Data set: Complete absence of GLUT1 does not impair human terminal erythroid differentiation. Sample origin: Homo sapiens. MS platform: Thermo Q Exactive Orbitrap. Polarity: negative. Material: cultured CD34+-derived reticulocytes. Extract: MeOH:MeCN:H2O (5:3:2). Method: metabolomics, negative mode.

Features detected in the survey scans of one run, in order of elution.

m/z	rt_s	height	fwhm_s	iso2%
343.212	117	2.1e4	2	-
638.331	117	2.1e4	2	-
719.534	117	1.4e4	12	-
701.449	117	1.4e4	2	-
734.553	117	1.2e4	8	-
895.505	117	8.2e3	4	-
848.484	117	6.3e3	12	-
285.170	117	6.1e3	4	-
389.236	117	5.4e3	14	-
820.564	117	4.8e3	3	-
247.170	118	5.4e4	2	-
353.216	118	4.4e4	2	-
417.210	118	2.8e4	1	-
538.314	118	1.3e4	2	-
640.346	118	1.1e4	2	-
377.158	118	1.1e4	5	-
610.339	118	1.0e4	2	-
235.170	118	8.7e3	3	-
134.864	118	6.4e3	7	-
311.223	118	5.6e3	3	-
381.231	118	4.7e4	2	-
321.210	118	3.6e4	2	-
351.034	118	3.4e4	2	-
425.258	118	2.2e4	2	-
678.362	118	2.0e4	2	-
316.057	118	1.2e4	2	-
305.067	119	4.2e4	2	-
255.079	119	3.5e4	2	-
608.320	119	2.6e4	3	-
341.044	119	2.1e4	2	-
229.180	119	2.0e4	3	-
160.934	119	5.6e4	9	-
115.919	119	5.0e4	21	-
192.066	119	3.8e4	2	-
267.114	119	3.2e4	2	-
650.367	119	2.5e4	3	-
483.260	119	5.4e3	7	-
951.539	119	5.4e3	3	-
277.144	120	3.2e4	2	-
193.086	120	2.5e4	2	-
405.268	120	2.3e4	16	-
299.186	120	2.2e4	2	-
311.117	120	1.8e4	13	-
833.514	120	1.5e4	10	-
437.267	120	1.5e4	3	-
481.299	120	1.3e4	3	-
590.382	120	9.3e3	4	-
161.934	120	7.2e3	3	-
111.018	120	5.1e3	3	-
265.180	120	4.2e4	2	-
271.191	120	2.1e4	3	-
150.008	120	1.1e4	2	-
162.913	120	7.5e3	12	-
648.352	120	6.8e3	2	-
213.055	120	6.5e3	6	-
571.336	120	4.2e3	4	-
275.036	121	4.3e4	2	-
74.988	121	2.5e4	2	-
299.026	121	2.1e4	2	-
277.033	121	1.8e4	2	-
778.560	121	1.3e4	9	-
788.581	121	7.4e3	6	-
752.553	121	5.2e3	6	-
745.551	121	5.0e4	9	19
830.591	121	4.8e4	7	-
832.511	121	4.4e4	8	-
910.454	121	4.2e4	5	24
788.546	121	4.1e4	8	-
554.346	121	3.4e4	6	-
733.550	121	2.8e4	9	-
824.544	121	2.7e4	5	-
818.591	121	2.4e4	3	-
249.186	121	2.4e4	2	-
832.606	121	2.3e4	8	-
357.123	121	2.3e4	13	-
821.566	121	2.2e4	4	-
237.113	121	2.2e4	2	-
862.558	121	2.2e4	3	-
826.523	121	2.1e4	5	-
830.497	121	2.1e4	3	-
806.498	121	1.9e4	4	-
429.180	121	1.9e4	12	-
760.513	121	1.8e4	6	-
816.576	121	1.8e4	3	-
790.596	121	1.8e4	3	-
782.497	121	1.6e4	4	-
796.513	121	1.6e4	4	-
251.165	121	1.5e4	5	-
283.191	121	1.4e4	5	-
722.513	121	1.4e4	9	-
842.519	121	1.3e4	4	-
714.508	121	1.3e4	7	-
762.567	121	1.2e4	8	-
858.517	121	1.1e4	7	-
856.507	121	1.0e4	4	-
723.519	121	1.0e4	7	-
844.607	121	1.0e4	3	-
794.546	121	1.0e4	7	99
802.560	121	9.5e3	6	-
888.574	121	9.3e3	4	-
438.252	121	9.2e3	6	-
784.512	121	8.6e3	9	-
421.262	121	8.4e3	18	-
729.563	121	8.0e3	4	-
503.107	121	8.0e3	3	-
568.361	121	8.0e3	11	-
843.593	121	7.8e3	4	-
846.585	121	7.6e3	6	-
816.449	121	7.2e3	4	-
800.544	121	6.9e3	10	-
489.147	121	6.8e3	6	-
255.160	121	6.7e3	2	-
762.539	121	6.4e3	4	-
933.533	121	6.4e3	3	-
764.579	121	6.4e3	5	-
347.094	121	6.2e3	6	-
736.526	121	6.2e3	10	-
419.283	121	6.2e3	4	-
407.282	121	6.0e3	5	-
856.607	121	4.9e3	8	-
850.560	121	3.4e4	6	-
349.202	121	2.9e4	1	-
786.530	121	2.8e4	5	-
864.575	121	1.9e4	9	-
826.559	121	1.2e4	6	-
376.225	121	1.1e4	4	-
824.508	121	9.6e3	5	-
371.138	121	8.9e3	13	-
936.468	121	7.2e3	3	-
847.585	121	6.6e3	8	-
759.566	121	6.2e3	9	-
860.542	121	5.1e3	3	-
463.231	122	1.6e4	2	-
383.174	122	1.2e4	17	-
197.154	122	1.1e4	2	-
768.546	122	6.6e3	9	-
779.517	122	5.7e3	3	-
241.144	122	4.2e4	2	-
263.165	123	3.4e4	2	-
243.196	123	2.8e4	3	-
842.590	123	1.1e4	8	-
447.064	123	8.8e3	3	-
154.062	123	8.5e3	3	-
411.235	123	7.3e3	13	-
493.335	123	5.4e4	1	-
227.165	123	4.4e4	6	-
258.052	123	3.2e4	2	-
191.107	123	2.2e4	5	-
219.102	123	1.9e4	2	-
874.510	123	1.1e4	5	-
243.084	123	7.7e3	2	-
358.249	123	5.3e3	4	-
313.202	123	4.8e3	2	-
214.859	123	3.8e3	4	-
267.114	124	2.9e4	2	-
425.053	124	2.7e4	2	-
285.207	124	2.3e4	3	-
311.223	124	1.9e4	7	-
427.050	124	1.3e4	2	-
209.154	124	9.2e3	3	-
685.462	124	7.7e3	3	-
531.247	124	6.0e3	6	-
241.180	124	4.7e4	6	-
389.076	124	3.6e4	2	-
309.171	124	3.0e4	2	-
298.046	124	2.7e4	3	-
222.077	124	2.1e4	2	-
359.262	124	1.5e4	18	-
255.196	125	5.2e4	9	-
150.888	125	4.5e4	2	-
289.087	125	3.0e4	3	-
307.078	125	2.9e4	2	-
118.898	125	2.0e4	3	-
207.138	125	1.6e4	3	-
152.885	125	1.5e4	2	-
422.149	125	7.7e3	9	-
88.002	125	6.0e3	5	-
169.122	125	5.5e3	5	-
253.181	125	2.6e4	3	-
233.190	125	1.6e4	2	-
661.362	125	1.3e4	2	-
313.158	125	4.2e4	2	-
205.159	125	3.6e4	2	-
231.175	125	3.5e4	2	-
312.149	125	2.9e4	2	-
361.142	125	2.7e4	2	-
607.475	125	2.2e4	2	-
593.325	125	1.6e4	2	-
362.158	125	1.5e4	2	-
335.140	125	1.5e4	2	-
359.184	125	1.4e4	2	-
583.385	125	1.2e4	2	-
712.485	125	1.2e4	6	-
315.155	125	1.2e4	2	-
351.113	125	1.2e4	2	-
877.545	125	1.0e4	2	-
175.112	125	9.0e3	2	-
242.176	125	7.9e3	9	-
161.934	125	5.5e3	4	-
131.989	125	4.5e3	4	-
377.106	126	5.5e4	2	-
817.502	126	3.2e4	2	-
867.517	126	2.4e4	2	-
243.160	126	1.2e4	5	-
219.087	126	9.5e3	15	-
354.202	126	9.2e3	4	-
110.974	126	6.5e3	2	-
404.255	126	6.5e3	5	-
168.988	126	6.3e3	6	-
122.974	126	5.7e3	6	-
113.023	126	5.3e3	2	-
173.081	126	5.3e3	5	-
269.248	126	4.2e3	3	-
155.070	126	3.7e3	4	-
428.873	126	2.1e4	2	-
327.218	126	1.3e4	3	-
253.144	126	9.6e3	2	-
215.092	126	5.5e3	4	-
257.212	127	1.8e4	8	-
843.517	127	4.6e4	2	-
247.170	127	4.0e4	2	-
181.159	127	3.5e4	2	-
323.186	127	2.7e4	1	-
315.254	127	2.1e4	3	-
190.099	127	1.3e4	1	-
297.279	127	1.0e4	4	-
256.199	127	9.7e3	7	-
165.018	127	6.5e3	11	-
301.040	127	3.6e4	1	-
379.216	127	3.6e4	2	-
568.361	127	3.1e4	6	-
373.045	127	2.6e4	2	-
76.986	127	2.0e4	1	-
264.984	127	1.9e4	1	-
451.270	127	1.1e4	1	-
339.181	128	3.8e4	2	-
793.502	128	2.2e4	2	-
524.278	128	1.8e4	1	-
582.377	128	9.1e3	6	-
723.519	128	5.2e3	3	-
744.140	128	8.4e3	7	-
697.964	128	7.9e3	3	-
779.562	128	7.1e3	1	-
521.219	128	7.0e3	13	-
724.527	128	7.0e3	3	-
122.031	128	6.6e3	7	-
768.545	128	6.5e3	4	-
116.034	128	6.0e3	6	-
142.050	128	4.6e3	4	-
769.502	129	1.9e4	2	-
489.147	129	7.5e3	3	-
729.563	129	6.5e3	4	-
833.610	129	5.1e3	4	-
501.434	129	4.5e4	2	-
373.063	129	5.4e3	2	-
167.019	129	3.7e4	2	-
225.007	129	1.4e4	3	-
499.071	129	1.3e4	3	-
239.165	130	3.1e4	3	-
136.897	130	1.4e4	3	-
463.095	130	1.0e4	2	-
472.259	130	8.1e3	3	-
266.151	130	8.0e3	6	-
391.288	130	5.2e4	22	-
295.227	130	4.8e4	2	-
845.533	130	4.7e4	3	-
339.236	130	3.0e4	13	-
403.252	130	2.3e4	22	-
445.084	130	2.0e4	3	-
183.138	130	1.3e4	5	-
526.090	130	1.3e4	3	-
95.023	130	1.2e4	9	-
358.250	130	7.1e3	3	-
165.018	130	6.4e3	3	-
239.128	130	6.4e3	4	-
277.144	130	6.2e3	2	-
249.149	131	4.6e4	2	-
795.518	131	3.7e4	4	-
539.338	131	3.5e4	2	-
343.267	131	3.1e4	18	-
363.185	131	2.2e4	17	-
426.187	131	2.2e4	19	-
381.195	131	2.0e4	12	-
250.144	131	1.8e4	3	-
468.234	131	1.6e4	24	-
354.202	131	1.3e4	14	-
169.065	131	1.2e4	9	-
801.503	131	1.1e4	12	-
433.263	131	1.1e4	7	-
378.303	131	1.0e4	4	-
527.253	131	9.1e3	7	-
159.065	131	8.7e3	9	-
330.291	131	8.3e3	5	-
173.044	131	8.1e3	22	-
226.024	131	7.9e3	3	-
525.309	131	7.7e3	5	-
378.275	131	7.5e3	7	-
155.106	131	6.8e3	4	-
392.320	131	6.6e3	4	-
419.283	131	6.3e3	7	-
427.182	131	6.2e3	3	-
221.154	131	4.2e4	3	-
871.548	132	5.2e4	4	-
669.401	132	3.9e4	1	-
585.528	132	1.0e4	3	-
267.196	132	9.9e3	12	-
611.401	132	8.4e3	5	-
285.083	132	7.3e3	5	-
467.231	132	4.1e4	21	-
357.246	132	2.7e4	18	-
353.208	132	1.8e4	5	-
390.277	132	1.5e4	9	-
293.212	132	1.3e4	7	-
319.228	132	1.0e4	3	-
417.268	132	9.7e3	10	-
169.086	132	8.2e3	5	-
548.238	132	7.6e3	8	-
273.134	132	7.1e3	2	-
423.112	132	4.1e4	2	-
343.170	132	3.1e4	5	-
437.127	132	2.3e4	2	-
597.343	132	2.2e4	2	-
507.311	132	1.8e4	2	-
345.283	132	1.6e4	19	-
392.292	132	1.3e4	14	-
547.421	132	1.3e4	4	-
291.160	133	2.1e4	2	-
564.344	133	1.2e4	3	-
325.256	133	7.9e3	19	-
353.198	133	5.7e4	18	-
263.165	133	4.4e4	2	-
413.166	133	1.4e4	15	-
340.239	133	9.1e3	9	-
309.172	133	7.7e3	2	-
136.862	133	7.3e3	7	-
111.018	133	7.1e3	7	-
114.018	133	6.9e3	2	-
471.262	134	3.0e4	39	-
367.214	134	2.7e4	15	-
833.517	134	2.5e4	2	-
197.154	134	2.3e4	3	-
873.564	134	1.9e4	7	-
118.961	134	5.2e4	1	-
507.190	134	4.5e4	5	-
167.019	134	3.3e4	3	-
133.985	134	2.7e4	1	-
847.549	134	2.7e4	5	-
307.202	134	2.2e4	16	-
686.468	134	2.1e4	5	-
427.218	134	2.1e4	2	-
838.433	134	2.1e4	11	-
285.243	134	1.9e4	3	-
308.197	134	1.8e4	15	-
161.099	134	1.5e4	9	-
768.546	134	1.0e4	3	-
680.550	134	8.5e3	5	-
283.228	134	3.3e4	3	-
405.304	134	2.6e4	11	-
75.989	134	2.6e4	1	-
427.068	134	2.4e4	1	-
379.216	134	1.7e4	3	-
285.207	134	1.5e4	2	-
147.029	134	1.4e4	2	-
235.170	134	1.1e4	3	-
409.262	134	1.1e4	12	-
447.063	134	1.0e4	2	-
347.262	134	1.0e4	14	-
752.552	134	8.5e3	9	-
507.121	134	7.3e3	4	-
771.518	135	3.2e4	4	-
513.237	135	1.9e4	11	-
526.293	135	1.7e4	3	-
475.390	135	1.1e4	7	-
340.203	135	7.6e3	10	-
313.238	135	5.6e4	3	-
557.348	135	5.6e4	1	-
403.288	135	5.4e4	18	22
620.344	135	3.5e4	2	-
293.175	135	3.4e4	4	-
671.416	135	2.9e4	3	-
593.324	135	2.2e4	3	-
718.530	135	1.7e4	9	-
561.379	135	1.2e4	4	-
249.186	135	1.2e4	2	-
462.116	135	9.3e3	6	-
590.267	135	8.9e3	5	-
381.260	135	7.3e3	10	-
528.273	135	5.0e4	2	-
670.405	135	1.1e4	2	-
797.534	136	2.6e4	2	-
769.502	136	2.3e4	2	-
417.303	136	9.9e3	8	-
819.595	136	9.8e3	5	-
613.559	136	6.6e3	4	-
910.454	136	6.1e3	6	-
568.362	136	6.0e3	2	-
273.134	136	5.4e3	3	-
223.133	136	5.2e3	8	-
687.411	136	4.5e4	2	-
723.388	136	2.2e4	1	-
